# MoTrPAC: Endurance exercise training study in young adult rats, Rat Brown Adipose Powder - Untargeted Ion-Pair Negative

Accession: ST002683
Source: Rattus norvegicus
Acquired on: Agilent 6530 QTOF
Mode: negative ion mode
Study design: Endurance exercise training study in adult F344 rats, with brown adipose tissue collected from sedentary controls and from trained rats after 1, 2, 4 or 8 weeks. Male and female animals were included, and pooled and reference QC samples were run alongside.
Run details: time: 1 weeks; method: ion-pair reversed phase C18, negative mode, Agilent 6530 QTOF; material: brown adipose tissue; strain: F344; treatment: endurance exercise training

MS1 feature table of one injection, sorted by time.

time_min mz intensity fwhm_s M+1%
15.67 774.565 2.9e3 5 -
15.67 741.293 2.9e3 8 47
15.67 887.189 2.8e3 6 -
15.67 972.166 2.6e3 6 -
15.67 1166.179 2.6e3 7 41
15.67 789.589 2.2e3 4 66
15.69 299.259 9.9e3 6 16
15.69 446.214 9.7e3 6 24
15.69 443.240 7.4e3 5 -
15.69 461.146 6.9e3 6 19
15.69 449.188 4.8e3 6 26
15.69 402.298 4.3e3 8 -
15.69 663.458 3.8e3 4 -
15.69 680.296 3.6e3 5 46
15.69 666.431 3.2e3 4 60
15.69 765.274 3.0e3 5 -
15.69 567.342 2.5e3 9 -
15.69 528.217 2.2e3 5 -
15.72 1081.719 9.3e3 21 12
15.72 1122.996 2.7e3 22 -
15.72 416.284 2.3e3 6 -
15.73 316.921 6.0e3 26 -
15.73 494.300 5.6e3 76 -
15.73 481.124 2.8e3 24 -
15.73 953.041 2.8e3 22 -
15.73 495.139 2.3e3 25 -
15.75 231.944 6.0e3 24 -
15.75 650.266 2.9e3 6 -
15.75 387.287 2.8e3 4 -
15.75 384.312 2.8e3 7 -
15.77 411.252 9.6e3 5 19
15.77 543.341 8.4e3 6 29
15.77 540.367 5.2e3 6 -
15.77 852.612 3.8e3 4 55
15.77 565.288 3.5e3 6 47
15.77 706.313 2.9e3 5 -
15.77 735.242 2.7e3 7 -
15.77 820.219 2.6e3 4 -
15.77 496.228 2.2e3 4 -
15.78 1095.218 9.8e3 8 -
